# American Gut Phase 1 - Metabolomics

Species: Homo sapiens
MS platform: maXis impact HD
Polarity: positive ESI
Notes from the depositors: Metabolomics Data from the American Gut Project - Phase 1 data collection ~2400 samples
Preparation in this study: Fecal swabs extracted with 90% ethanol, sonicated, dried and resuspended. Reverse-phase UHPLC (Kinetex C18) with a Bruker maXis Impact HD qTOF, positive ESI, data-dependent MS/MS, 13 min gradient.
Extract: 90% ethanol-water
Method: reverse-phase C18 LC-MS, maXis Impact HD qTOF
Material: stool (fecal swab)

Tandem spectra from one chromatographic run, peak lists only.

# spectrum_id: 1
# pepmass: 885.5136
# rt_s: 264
#mass/charge | Intensity
89.0594 | 9
129.0713 | 8
151.0746 | 10
180.1030 | 14
241.2059 | 8
272.1040 | 7
343.1678 | 26
465.2034 | 7
508.2430 | 14
515.2933 | 9
561.3060 | 10
635.3386 | 19
636.3489 | 16
642.4020 | 10
759.4259 | 8
760.4225 | 44
761.4053 | 11
822.3781 | 7
881.4810 | 10
882.4984 | 14
883.5015 | 60
885.5138 | 100
//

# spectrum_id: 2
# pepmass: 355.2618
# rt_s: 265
#mass/charge | Intensity
81.0705 | 20
105.0685 | 13
117.0712 | 16
145.1046 | 13
147.1199 | 17
157.1012 | 18
159.1200 | 12
161.1305 | 10
168.0369 | 9
169.1029 | 10
177.1290 | 16
185.1334 | 10
207.1366 | 12
213.1678 | 11
293.1356 | 14
294.1333 | 10
295.1504 | 10
295.2510 | 15
337.1809 | 11
338.2536 | 14
353.1626 | 11
355.2607 | 100
//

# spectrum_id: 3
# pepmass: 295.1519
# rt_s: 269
#mass/charge | Intensity
84.0806 | 3
93.0723 | 5
95.0847 | 3
131.0836 | 3
142.0440 | 4
160.0371 | 4
161.0164 | 4
173.1278 | 3
174.8788 | 3
175.1199 | 3
182.8695 | 4
195.0647 | 4
235.1294 | 14
236.1386 | 8
251.0904 | 3
275.1194 | 4
275.1937 | 3
277.1806 | 3
283.1414 | 3
284.1438 | 3
293.1589 | 6
295.1512 | 100
//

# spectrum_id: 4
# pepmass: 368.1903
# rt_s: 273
#mass/charge | Intensity
107.0862 | 5
117.0675 | 5
122.0259 | 8
131.0850 | 5
132.0113 | 5
142.0924 | 5
147.1149 | 6
165.1299 | 6
177.0970 | 4
185.1319 | 6
187.1469 | 10
194.1183 | 7
238.1693 | 4
308.1693 | 9
309.1714 | 7
310.1214 | 4
322.1847 | 6
332.7252 | 4
338.6628 | 5
341.8906 | 5
347.1494 | 4
368.1872 | 100
//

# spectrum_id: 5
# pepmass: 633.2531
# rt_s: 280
#mass/charge | Intensity
89.0594 | 8
133.0858 | 12
137.0940 | 6
185.1115 | 6
188.0725 | 9
213.8434 | 6
225.1027 | 5
227.1207 | 10
239.1192 | 6
241.0967 | 6
255.1171 | 9
298.1081 | 5
299.1387 | 38
300.1417 | 5
301.1216 | 6
429.1593 | 5
487.9409 | 5
542.3243 | 5
627.3195 | 5
630.2866 | 6
631.3703 | 6
633.2528 | 100
//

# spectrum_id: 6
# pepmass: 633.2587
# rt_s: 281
#mass/charge | Intensity
139.1136 | 6
162.0917 | 5
177.1163 | 7
187.0840 | 8
195.0959 | 5
207.1252 | 7
211.1255 | 6
224.0900 | 6
253.1363 | 7
255.1125 | 16
257.1278 | 10
271.1072 | 7
271.1387 | 6
286.1312 | 6
299.1385 | 42
319.1429 | 6
336.1189 | 7
409.1544 | 7
429.1631 | 9
595.9982 | 6
631.2419 | 8
633.2549 | 100
//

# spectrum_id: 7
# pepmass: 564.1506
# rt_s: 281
#mass/charge | Intensity
89.0616 | 14
117.0901 | 18
133.0836 | 23
173.0909 | 12
175.0409 | 10
177.0319 | 10
177.1103 | 19
202.9715 | 12
221.1382 | 23
269.0593 | 12
320.1857 | 16
414.6867 | 13
445.1118 | 33
446.1175 | 29
447.1010 | 13
460.2066 | 14
505.1339 | 35
505.2346 | 10
561.2856 | 14
561.3318 | 15
562.1460 | 24
564.1439 | 100
//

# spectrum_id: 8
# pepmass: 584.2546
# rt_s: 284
#mass/charge | Intensity
89.0601 | 3
209.1087 | 6
226.1087 | 5
227.1220 | 4
236.0953 | 4
237.1044 | 7
238.1123 | 10
239.1120 | 4
254.1387 | 3
271.1030 | 4
280.0975 | 3
284.1114 | 5
297.1239 | 100
298.1255 | 13
299.1365 | 8
300.1400 | 5
450.2135 | 4
495.2072 | 4
565.2473 | 4
581.3153 | 3
582.2620 | 4
584.2581 | 64
//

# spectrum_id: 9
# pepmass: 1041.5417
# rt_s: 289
#mass/charge | Intensity
196.0699 | 5
213.1118 | 4
283.1175 | 6
299.1403 | 16
300.1369 | 5
301.1176 | 11
327.1347 | 7
355.2641 | 6
370.1919 | 6
409.0751 | 5
413.1369 | 6
413.1799 | 6
427.1452 | 6
430.2327 | 5
432.2820 | 5
436.7712 | 4
633.2557 | 100
633.6887 | 5
634.2586 | 30
635.2607 | 11
697.3251 | 4
838.7060 | 5
//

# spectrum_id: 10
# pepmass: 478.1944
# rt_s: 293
#mass/charge | Intensity
126.0914 | 10
169.0740 | 13
209.1217 | 11
227.1922 | 12
257.9316 | 10
268.1667 | 11
269.1319 | 13
287.0677 | 10
297.1260 | 21
299.1373 | 10
327.1455 | 12
345.1696 | 12
362.1577 | 10
376.1851 | 10
390.1780 | 15
443.2583 | 11
450.2025 | 21
451.2186 | 12
460.1823 | 14
475.3345 | 23
476.3305 | 15
478.1962 | 100
//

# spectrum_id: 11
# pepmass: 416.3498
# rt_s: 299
#mass/charge | Intensity
91.0569 | 7
132.1058 | 5
135.1184 | 4
161.1316 | 11
163.1076 | 5
189.1601 | 5
198.1401 | 5
210.0430 | 6
210.1532 | 4
233.1367 | 5
241.2000 | 4
255.2074 | 5
272.2146 | 6
273.2250 | 4
353.9809 | 6
357.2832 | 4
363.2582 | 4
381.3166 | 4
398.3435 | 5
399.3305 | 10
414.2805 | 8
416.3536 | 100
//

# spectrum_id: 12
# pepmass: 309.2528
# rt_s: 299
#mass/charge | Intensity
113.0578 | 7
151.1046 | 7
153.0572 | 8
154.9405 | 9
178.0373 | 6
197.0286 | 8
200.1522 | 6
201.0920 | 9
202.1080 | 10
208.1015 | 6
223.1476 | 7
238.2193 | 6
239.1360 | 6
239.2070 | 11
249.1056 | 8
249.1442 | 9
249.2335 | 6
291.2421 | 75
292.1991 | 11
292.2468 | 10
307.1809 | 9
309.2542 | 100
//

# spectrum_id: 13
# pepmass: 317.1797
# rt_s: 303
#mass/charge | Intensity
83.0489 | 31
95.0854 | 28
99.9896 | 32
121.0278 | 31
135.0796 | 44
158.0839 | 44
163.1412 | 26
173.0776 | 26
181.1017 | 33
183.1342 | 28
186.0767 | 60
201.1717 | 32
205.0105 | 31
211.2017 | 28
223.1697 | 40
230.9967 | 31
239.1460 | 44
241.1774 | 100
242.1803 | 58
243.1517 | 27
256.2624 | 86
268.2759 | 37
//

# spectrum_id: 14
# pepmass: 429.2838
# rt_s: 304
#mass/charge | Intensity
91.0526 | 5
131.0802 | 7
133.0648 | 7
145.1058 | 6
162.0106 | 5
177.1136 | 6
209.1278 | 5
225.1441 | 9
252.1816 | 6
253.1306 | 5
288.0524 | 6
319.2292 | 8
343.1866 | 7
356.2425 | 6
377.2899 | 8
384.1154 | 7
388.2421 | 5
411.2844 | 7
413.3039 | 6
419.2417 | 7
426.1614 | 6
429.2832 | 100
//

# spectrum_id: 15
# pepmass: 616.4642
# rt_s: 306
#mass/charge | Intensity
117.0924 | 65
131.0688 | 19
175.1335 | 24
206.9696 | 18
212.9164 | 15
227.9258 | 31
229.9242 | 20
233.1759 | 29
243.9436 | 46
245.9375 | 46
246.9251 | 34
247.9332 | 44
248.9177 | 20
267.9443 | 31
309.9547 | 18
329.9601 | 15
413.9795 | 18
455.9871 | 21
475.9914 | 18
540.0104 | 45
599.4335 | 34
616.4564 | 100
//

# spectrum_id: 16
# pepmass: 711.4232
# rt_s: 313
#mass/charge | Intensity
177.1139 | 5
205.1093 | 5
257.1870 | 4
271.2070 | 4
322.2462 | 5
323.1587 | 4
331.1320 | 4
331.2363 | 4
350.7138 | 5
355.2687 | 5
359.2621 | 4
396.2526 | 4
411.2574 | 30
412.2499 | 6
413.2659 | 100
414.2709 | 16
415.2744 | 4
559.3113 | 4
615.3936 | 5
690.2868 | 4
693.4014 | 5
709.2766 | 5
//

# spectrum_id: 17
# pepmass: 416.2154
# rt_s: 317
#mass/charge | Intensity
91.0557 | 4
119.0855 | 100
120.0890 | 7
135.0803 | 13
147.0641 | 4
416.2112 | 3
//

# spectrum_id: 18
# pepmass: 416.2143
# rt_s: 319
#mass/charge | Intensity
119.0848 | 100
120.0885 | 17
135.0825 | 12
147.1182 | 4
199.1532 | 3
363.3055 | 6
381.3170 | 6
389.1844 | 5
391.1410 | 3
414.2065 | 4
//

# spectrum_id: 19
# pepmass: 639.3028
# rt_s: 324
#mass/charge | Intensity
79.0551 | 8
117.0752 | 12
118.0874 | 13
143.0842 | 16
145.1064 | 9
175.1093 | 8
177.1096 | 11
199.1471 | 28
257.1812 | 11
259.1654 | 9
337.0634 | 11
341.2265 | 11
450.2173 | 8
461.2406 | 11
519.2554 | 8
521.2413 | 17
559.2772 | 16
579.2621 | 17
580.2873 | 9
581.2687 | 15
637.3966 | 9
639.3013 | 100
//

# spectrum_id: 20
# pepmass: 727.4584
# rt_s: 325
#mass/charge | Intensity
76.0372 | 5
340.2701 | 5
349.9714 | 5
357.2521 | 5
357.2841 | 17
358.2790 | 8
397.2660 | 5
415.2827 | 100
416.2478 | 5
416.2851 | 20
417.3007 | 6
425.2244 | 5
433.2864 | 14
434.2973 | 9
447.7498 | 5
521.3517 | 5
533.3596 | 6
665.3144 | 8
685.2883 | 10
703.3008 | 6
725.3391 | 18
725.4100 | 6
//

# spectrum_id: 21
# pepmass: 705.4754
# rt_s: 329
#mass/charge | Intensity
215.1821 | 4
221.1504 | 3
261.1775 | 4
321.2580 | 4
339.2674 | 7
355.2658 | 4
357.2790 | 100
358.2846 | 25
373.2706 | 3
375.2919 | 13
376.2985 | 3
//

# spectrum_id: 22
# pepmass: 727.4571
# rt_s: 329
#mass/charge | Intensity
225.1637 | 6
300.2790 | 4
335.2224 | 4
337.0986 | 5
357.2757 | 11
359.2847 | 6
412.1943 | 3
413.2655 | 11
414.2744 | 5
415.2830 | 100
416.2915 | 26
433.2889 | 18
667.2892 | 4
724.3182 | 6
725.3406 | 6
//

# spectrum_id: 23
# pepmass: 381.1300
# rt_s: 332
#mass/charge | Intensity
82.9526 | 11
82.9928 | 8
97.0999 | 8
106.0895 | 8
123.0807 | 8
125.0951 | 8
147.1145 | 10
186.1200 | 7
206.0468 | 8
215.1807 | 11
253.1921 | 8
257.2282 | 8
263.1576 | 8
267.2135 | 9
300.8363 | 8
313.2595 | 11
323.1727 | 7
358.2058 | 8
359.3350 | 9
365.1600 | 13
379.2859 | 10
381.1307 | 100
//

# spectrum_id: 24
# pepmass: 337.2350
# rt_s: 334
#mass/charge | Intensity
85.0976 | 7
125.1047 | 6
151.0765 | 9
151.1005 | 8
155.0978 | 10
167.1084 | 7
175.1352 | 5
223.0793 | 4
235.1369 | 5
241.1984 | 5
277.1745 | 9
281.2728 | 14
292.2842 | 5
303.2384 | 12
317.2879 | 5
320.2466 | 9
320.2787 | 6
335.1260 | 5
335.1717 | 8
335.2173 | 4
337.2378 | 100
//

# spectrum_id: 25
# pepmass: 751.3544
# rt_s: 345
#mass/charge | Intensity
89.0591 | 26
133.0869 | 100
177.1127 | 65
179.1129 | 21
211.1350 | 25
221.1389 | 23
239.0835 | 27
353.2316 | 22
369.2414 | 23
419.1696 | 37
511.2579 | 21
513.3023 | 30
521.3027 | 24
611.3683 | 22
631.3145 | 38
631.4432 | 29
650.4489 | 49
651.4615 | 42
671.4940 | 21
671.5406 | 25
692.3382 | 27
749.4413 | 35
//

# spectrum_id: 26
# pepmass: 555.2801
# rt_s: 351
#mass/charge | Intensity
95.0842 | 10
124.0823 | 5
160.1212 | 6
162.0995 | 5
167.8328 | 7
177.1268 | 25
190.9656 | 8
210.1148 | 7
229.1575 | 6
232.1323 | 6
233.1906 | 6
277.0949 | 7
337.1603 | 8
346.2160 | 5
435.2289 | 12
436.2484 | 6
464.4814 | 6
495.2562 | 17
496.2611 | 7
550.5225 | 6
553.3250 | 11
555.2818 | 100
//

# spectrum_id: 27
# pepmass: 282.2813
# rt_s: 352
#mass/charge | Intensity
81.0688 | 3
82.0660 | 2
86.0561 | 3
89.0580 | 6
93.0721 | 3
97.1032 | 3
107.0822 | 3
113.0013 | 3
129.1334 | 4
133.0790 | 2
201.0813 | 3
211.2088 | 2
214.0795 | 2
223.1707 | 3
244.7256 | 4
245.1846 | 2
252.2613 | 6
253.2759 | 4
264.2682 | 11
265.2481 | 2
280.2596 | 2
282.2807 | 100
//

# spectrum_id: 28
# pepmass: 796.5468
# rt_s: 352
#mass/charge | Intensity
89.0591 | 3
114.0648 | 3
133.0851 | 4
157.1007 | 3
199.1325 | 4
221.1508 | 4
254.1429 | 3
282.2815 | 3
301.3065 | 4
387.1990 | 3
416.1882 | 3
615.3180 | 4
634.3390 | 3
677.3264 | 3
727.4139 | 3
749.9457 | 3
776.4350 | 4
792.4599 | 3
793.4957 | 3
793.5645 | 4
793.6105 | 4
796.5454 | 100
//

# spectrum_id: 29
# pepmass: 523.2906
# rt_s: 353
#mass/charge | Intensity
119.0865 | 12
121.0981 | 16
134.1064 | 12
147.1157 | 20
184.0792 | 11
203.1798 | 66
219.1723 | 12
240.9857 | 11
243.2140 | 10
264.2034 | 12
323.2221 | 16
324.2251 | 12
345.2072 | 33
383.2413 | 21
401.2351 | 10
403.2448 | 22
405.2246 | 54
443.2292 | 11
463.2678 | 32
465.2461 | 44
521.2756 | 17
523.2837 | 100
//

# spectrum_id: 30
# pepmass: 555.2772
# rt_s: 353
#mass/charge | Intensity
89.0589 | 22
101.0633 | 10
133.0838 | 15
157.0874 | 10
204.1330 | 8
241.0769 | 11
244.0639 | 8
249.0412 | 8
292.8433 | 11
317.1239 | 8
337.0663 | 8
360.2003 | 10
379.1820 | 11
413.0538 | 12
415.2999 | 8
435.2341 | 14
473.3507 | 12
495.2597 | 34
507.3940 | 14
509.8501 | 11
512.8250 | 9
555.2784 | 100
//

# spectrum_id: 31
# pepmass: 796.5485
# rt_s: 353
#mass/charge | Intensity
89.0591 | 3
141.0898 | 2
147.1168 | 3
156.0833 | 2
252.2776 | 3
282.2804 | 3
313.2821 | 4
348.1521 | 2
380.2069 | 3
451.1756 | 3
528.1321 | 3
721.5515 | 3
733.8678 | 2
735.3563 | 3
735.5757 | 2
737.3641 | 5
792.6036 | 5
793.9572 | 2
794.0287 | 2
794.5582 | 3
794.8112 | 2
796.5478 | 100
//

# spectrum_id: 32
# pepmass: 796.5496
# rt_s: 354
#mass/charge | Intensity
89.0629 | 3
118.0975 | 2
128.0620 | 2
149.0860 | 2
166.0831 | 2
260.1064 | 2
300.2963 | 3
301.0958 | 2
313.2749 | 3
363.0215 | 2
414.3013 | 4
415.1810 | 5
454.2924 | 3
455.3034 | 4
498.5902 | 2
580.1608 | 2
715.5372 | 2
752.3994 | 2
769.2836 | 3
793.3691 | 4
793.5878 | 3
796.5471 | 100
//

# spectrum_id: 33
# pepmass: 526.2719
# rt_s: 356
#mass/charge | Intensity
89.0574 | 6
119.0843 | 10
121.1009 | 9
133.0878 | 11
147.1157 | 13
161.1319 | 10
177.1133 | 6
203.1803 | 38
285.1829 | 14
345.2018 | 36
371.2287 | 7
403.2459 | 6
405.2264 | 55
406.2214 | 8
407.2287 | 7
465.2477 | 89
466.2502 | 14
511.3800 | 8
523.2463 | 6
523.2961 | 19
524.2863 | 10
526.2692 | 100
//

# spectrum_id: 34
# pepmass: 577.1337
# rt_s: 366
#mass/charge | Intensity
85.0984 | 4
131.0670 | 4
133.0845 | 7
149.0257 | 32
150.0276 | 8
177.1091 | 4
188.0998 | 3
190.1227 | 4
193.0247 | 4
193.0500 | 38
194.0568 | 5
277.1078 | 3
341.0628 | 9
359.0750 | 6
385.0955 | 12
386.0905 | 5
411.9175 | 3
529.6385 | 3
534.3297 | 5
574.3693 | 5
575.2885 | 4
577.1378 | 100
//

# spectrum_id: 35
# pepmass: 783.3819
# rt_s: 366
#mass/charge | Intensity
89.0615 | 11
117.0679 | 10
147.1148 | 12
197.1311 | 9
357.2894 | 9
422.2790 | 9
503.9558 | 7
540.2909 | 9
541.3123 | 9
542.3298 | 10
543.2853 | 8
661.3553 | 16
663.3364 | 25
664.0502 | 9
676.9463 | 8
688.5383 | 8
723.3539 | 31
724.3495 | 8
779.3757 | 25
781.4021 | 82
781.5095 | 8
783.3809 | 100
//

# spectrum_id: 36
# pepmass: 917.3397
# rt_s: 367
#mass/charge | Intensity
149.0231 | 17
193.0491 | 11
343.2243 | 3
385.0917 | 9
577.1348 | 100
578.1385 | 32
579.1387 | 8
//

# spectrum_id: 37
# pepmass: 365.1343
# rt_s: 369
#mass/charge | Intensity
88.0413 | 5
124.1223 | 4
131.0848 | 3
133.1032 | 3
139.0809 | 5
180.1820 | 4
215.1430 | 4
245.1605 | 6
277.2149 | 3
300.1273 | 5
305.1410 | 4
321.2084 | 3
331.2224 | 3
337.3084 | 5
349.2715 | 6
361.3402 | 3
363.1210 | 4
365.1340 | 100
//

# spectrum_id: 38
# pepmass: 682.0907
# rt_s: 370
#mass/charge | Intensity
89.0606 | 100
124.0821 | 18
131.0713 | 18
133.0858 | 46
166.0902 | 15
177.1133 | 41
188.1037 | 17
210.1176 | 16
221.1438 | 26
232.1295 | 16
247.2094 | 30
276.1575 | 28
291.2335 | 38
341.2084 | 15
393.2086 | 15
451.2383 | 18
495.2519 | 15
674.7593 | 17
678.9373 | 23
679.4211 | 22
680.1024 | 41
680.4293 | 61
//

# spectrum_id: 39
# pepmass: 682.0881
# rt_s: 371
#mass/charge | Intensity
87.0422 | 15
89.0595 | 42
131.0702 | 12
133.0855 | 50
144.0785 | 18
155.1007 | 12
166.0915 | 25
177.1131 | 31
210.1191 | 15
221.1363 | 25
247.2059 | 26
291.2330 | 18
311.2038 | 15
451.2260 | 19
674.4135 | 12
675.0917 | 15
676.4064 | 13
678.9481 | 11
679.4552 | 13
680.0968 | 42
680.4359 | 54
682.0840 | 100
//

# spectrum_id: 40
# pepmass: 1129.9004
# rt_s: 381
#mass/charge | Intensity
135.1169 | 3
149.1328 | 4
163.1482 | 4
177.1652 | 4
181.1231 | 3
195.1384 | 4
209.1544 | 4
223.1694 | 3
245.2260 | 3
249.1848 | 5
263.2003 | 4
323.2731 | 5
341.2849 | 12
342.2838 | 3
359.2947 | 100
360.2977 | 25
361.3009 | 3
735.5925 | 8
736.5967 | 4
753.6035 | 35
754.6083 | 15
755.6102 | 5
//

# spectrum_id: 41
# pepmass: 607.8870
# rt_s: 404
#mass/charge | Intensity
85.0998 | 17
89.0616 | 26
133.0872 | 31
155.1006 | 13
165.0958 | 10
166.0940 | 15
177.1124 | 29
233.1859 | 10
247.2134 | 11
254.1499 | 15
291.2299 | 9
298.1726 | 12
311.1555 | 12
322.2521 | 10
473.2850 | 21
589.4246 | 11
604.9055 | 53
605.1241 | 10
605.4231 | 100
605.9090 | 17
606.3710 | 17
607.8882 | 86
//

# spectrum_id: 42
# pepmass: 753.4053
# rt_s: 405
#mass/charge | Intensity
145.1005 | 4
159.1217 | 3
173.1304 | 3
187.1505 | 4
215.1810 | 3
393.2795 | 3
453.2964 | 4
511.3474 | 3
513.3165 | 10
514.3206 | 4
573.3368 | 13
630.3880 | 3
633.3593 | 12
634.3661 | 10
691.3981 | 4
692.4072 | 5
693.3884 | 25
694.3845 | 7
695.3834 | 4
751.4229 | 18
751.5197 | 15
753.4053 | 100
//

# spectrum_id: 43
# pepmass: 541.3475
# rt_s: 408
#mass/charge | Intensity
85.1030 | 4
89.0608 | 21
133.0846 | 7
144.0774 | 6
166.0894 | 6
177.1099 | 7
199.1268 | 3
210.1169 | 6
221.1401 | 3
232.1291 | 4
254.1437 | 4
276.1541 | 3
298.1657 | 3
323.2223 | 3
439.2466 | 3
439.7592 | 4
530.3540 | 11
530.8523 | 5
531.3551 | 4
538.8748 | 9
539.3688 | 6
541.3465 | 100
//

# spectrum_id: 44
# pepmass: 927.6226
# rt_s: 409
#mass/charge | Intensity
89.0582 | 2
133.0853 | 2
147.1196 | 1
177.1125 | 2
505.3229 | 1
565.3514 | 2
566.3528 | 1
625.3632 | 2
685.3950 | 3
686.3889 | 1
745.4102 | 2
746.4138 | 1
805.4363 | 2
865.4538 | 3
866.4500 | 2
923.5032 | 3
923.6733 | 7
924.5058 | 3
924.6710 | 4
925.4811 | 33
925.6428 | 1
927.6232 | 100
//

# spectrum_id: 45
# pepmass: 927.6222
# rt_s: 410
#mass/charge | Intensity
133.0858 | 3
187.1501 | 1
505.3362 | 2
565.3510 | 2
625.3727 | 3
626.3724 | 3
685.3889 | 3
686.3908 | 1
745.4108 | 2
746.4387 | 1
805.4299 | 4
806.4346 | 1
865.4518 | 6
866.4597 | 3
923.5016 | 3
923.6719 | 9
924.5015 | 5
924.6679 | 6
925.4765 | 31
925.6228 | 1
925.6810 | 1
927.6232 | 100
//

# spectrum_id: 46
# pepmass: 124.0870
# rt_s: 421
#mass/charge | Intensity
83.0593 | 11
124.0870 | 100
//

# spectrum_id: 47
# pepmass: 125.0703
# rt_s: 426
#mass/charge | Intensity
83.0615 | 100
123.0913 | 37
//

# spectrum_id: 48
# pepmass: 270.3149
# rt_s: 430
#mass/charge | Intensity
87.0438 | 8
99.1189 | 5
135.1162 | 5
151.1500 | 9
183.1027 | 8
211.2038 | 5
215.1689 | 6
228.2316 | 7
239.1198 | 9
270.3142 | 100
//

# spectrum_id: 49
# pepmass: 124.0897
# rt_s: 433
#mass/charge | Intensity
83.0595 | 1
84.0539 | 2
124.0863 | 100
//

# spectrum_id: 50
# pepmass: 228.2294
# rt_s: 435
#mass/charge | Intensity
121.0996 | 90
170.0749 | 100
182.1444 | 74
201.1085 | 58
//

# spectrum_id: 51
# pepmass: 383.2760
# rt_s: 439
#mass/charge | Intensity
90.0517 | 6
95.0793 | 5
120.0671 | 10
121.1317 | 4
125.0945 | 6
125.1397 | 8
133.0810 | 6
137.1364 | 4
153.1282 | 5
203.1470 | 8
238.8603 | 10
241.0981 | 6
280.2945 | 5
323.3078 | 4
324.3192 | 4
347.3338 | 5
355.3488 | 6
367.3445 | 5
368.3489 | 4
381.2235 | 5
381.3343 | 5
383.2744 | 100
//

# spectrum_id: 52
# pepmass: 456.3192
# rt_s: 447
#mass/charge | Intensity
85.1038 | 55
86.1086 | 34
89.0616 | 100
90.0619 | 31
98.9847 | 34
124.0805 | 37
128.1617 | 45
133.0993 | 33
137.1317 | 51
141.1637 | 46
146.0948 | 37
166.0897 | 98
177.1088 | 54
188.1059 | 96
199.1138 | 39
203.1737 | 39
221.1346 | 84
254.1514 | 37
340.2010 | 32
351.2043 | 93
397.1873 | 35
456.3239 | 37
//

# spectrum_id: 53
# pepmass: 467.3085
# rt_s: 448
#mass/charge | Intensity
89.0603 | 7
91.0668 | 4
117.0891 | 4
133.0842 | 5
165.0896 | 4
171.0814 | 4
176.1413 | 4
177.1150 | 9
188.1110 | 4
234.1750 | 3
239.1516 | 3
250.2244 | 5
256.1906 | 5
289.1582 | 3
339.2567 | 4
351.4175 | 3
428.3575 | 3
449.3938 | 4
456.3174 | 10
464.2804 | 6
465.3085 | 9
467.3092 | 100
//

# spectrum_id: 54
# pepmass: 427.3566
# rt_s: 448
#mass/charge | Intensity
111.0856 | 6
111.1168 | 9
149.0981 | 6
163.1174 | 8
164.0880 | 7
165.0921 | 100
166.0953 | 11
177.0900 | 8
192.1091 | 7
205.1226 | 12
213.1311 | 5
215.1791 | 6
233.1574 | 7
244.1481 | 6
247.2368 | 6
307.0915 | 6
331.2680 | 5
359.2891 | 6
399.3367 | 6
400.3617 | 5
425.3798 | 8
427.3526 | 78
//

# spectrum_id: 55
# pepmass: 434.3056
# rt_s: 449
#mass/charge | Intensity
81.0726 | 35
89.0561 | 36
98.9856 | 90
109.1008 | 55
111.0723 | 25
116.9979 | 27
133.0873 | 57
151.1445 | 58
156.9989 | 28
166.0895 | 34
188.1046 | 39
199.1245 | 79
210.1277 | 36
235.2397 | 48
236.2480 | 47
255.2284 | 36
295.2670 | 46
317.2471 | 42
347.2967 | 25
377.2680 | 100
423.3554 | 27
432.3273 | 30
//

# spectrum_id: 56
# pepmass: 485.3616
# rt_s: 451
#mass/charge | Intensity
109.1016 | 6
130.8306 | 7
140.1085 | 7
147.0557 | 9
148.1194 | 8
149.0961 | 11
165.0941 | 11
177.1173 | 9
205.1912 | 9
210.1237 | 9
219.2133 | 9
232.1276 | 10
234.1664 | 7
235.1518 | 10
254.1419 | 8
255.9667 | 10
273.0998 | 9
366.3392 | 8
406.2515 | 6
443.2284 | 8
483.3288 | 21
485.3575 | 100
//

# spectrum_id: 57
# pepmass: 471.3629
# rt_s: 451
#mass/charge | Intensity
109.1024 | 7
121.0806 | 2
159.0928 | 2
159.9311 | 3
163.1440 | 6
184.1082 | 3
205.0989 | 2
206.1055 | 3
229.1850 | 3
235.9599 | 4
258.1117 | 3
279.2468 | 5
289.2873 | 3
328.0561 | 3
411.2981 | 2
451.3976 | 2
454.2957 | 2
469.3148 | 38
469.4536 | 2
471.3642 | 100
//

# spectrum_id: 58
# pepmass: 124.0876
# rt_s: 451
#mass/charge | Intensity
84.0448 | 3
107.0618 | 2
124.0872 | 100
//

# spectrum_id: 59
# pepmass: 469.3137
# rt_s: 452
#mass/charge | Intensity
81.0732 | 5
85.1006 | 3
89.0594 | 4
95.0707 | 3
117.0915 | 3
120.1113 | 4
131.0984 | 4
135.1146 | 4
147.8650 | 3
149.1324 | 4
175.1466 | 4
186.0598 | 3
188.0658 | 3
227.1729 | 3
267.1427 | 3
372.8864 | 4
380.2805 | 3
429.0797 | 3
443.3465 | 3
450.3683 | 3
467.3005 | 5
469.3136 | 100
//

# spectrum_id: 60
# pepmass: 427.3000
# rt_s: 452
#mass/charge | Intensity
123.0800 | 5
135.0477 | 5
137.0982 | 5
149.1091 | 5
162.1002 | 5
165.0896 | 7
166.0944 | 5
187.1771 | 5
193.0578 | 6
193.0868 | 4
197.1556 | 6
205.1173 | 7
213.9989 | 5
251.2413 | 5
285.2603 | 6
301.2240 | 5
369.1978 | 6
381.2392 | 7
425.2477 | 6
425.2852 | 32
425.4049 | 7
427.3026 | 100
//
